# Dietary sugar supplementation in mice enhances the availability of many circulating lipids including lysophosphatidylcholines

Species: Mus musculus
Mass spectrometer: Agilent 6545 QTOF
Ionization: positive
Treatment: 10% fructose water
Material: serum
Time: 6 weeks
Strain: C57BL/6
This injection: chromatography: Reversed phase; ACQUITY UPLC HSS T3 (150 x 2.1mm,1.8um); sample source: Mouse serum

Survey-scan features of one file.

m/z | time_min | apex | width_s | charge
748.5 | 17.88 | 5.8e2 | 8 | 1
621.5 | 17.88 | 3.5e2 | 5 | -
687.6 | 17.89 | 5.3e2 | 4 | -
361.4 | 17.89 | 4.1e2 | 3 | -
673.6 | 17.89 | 1.3e3 | 3 | 1
603.4 | 17.89 | 7.7e2 | 11 | -
608.5 | 17.89 | 6.8e2 | 5 | 1
820.6 | 17.90 | 8.0e2 | 4 | -
283.3 | 17.90 | 7.3e2 | 19 | -
586.5 | 17.91 | 8.3e2 | 5 | 1
528.4 | 17.91 | 4.2e2 | 34 | -
159.0 | 17.93 | 4.4e2 | 19 | -
445.4 | 17.94 | 2.2e3 | 11 | 1
820.6 | 17.94 | 1.3e3 | 2 | 1
744.6 | 17.94 | 7.9e2 | 7 | 1
766.5 | 17.94 | 6.0e2 | 8 | 1
858.6 | 17.95 | 7.7e2 | 8 | 1
816.6 | 17.95 | 4.2e2 | 9 | -
797.6 | 17.95 | 3.7e2 | 7 | -
774.6 | 17.96 | 1.8e3 | 4 | -
919.6 | 17.96 | 1.4e3 | 8 | -
892.6 | 17.96 | 9.2e2 | 12 | -
851.6 | 17.96 | 4.9e2 | 10 | -
1010.6 | 17.96 | 4.9e2 | 6 | -
998.3 | 17.97 | 6.4e2 | 5 | 1
842.6 | 17.97 | 4.2e2 | 7 | -
903.6 | 17.98 | 1.1e3 | 7 | 1
796.6 | 17.98 | 5.7e2 | 8 | -
1032.5 | 17.98 | 3.8e2 | 8 | -
822.1 | 17.98 | 3.7e2 | 6 | -
774.6 | 17.98 | 1.6e3 | 7 | -
835.1 | 17.98 | 5.6e2 | 5 | -
815.6 | 17.99 | 1.3e3 | 8 | -
970.6 | 17.99 | 3.7e2 | 7 | -
902.6 | 18.00 | 1.7e3 | 8 | -
850.6 | 18.01 | 9.2e2 | 9 | -
920.6 | 18.01 | 8.4e2 | 9 | -
775.6 | 18.01 | 7.8e2 | 10 | -
822.6 | 18.02 | 5.3e2 | 4 | 1
744.6 | 18.02 | 5.2e2 | 6 | -
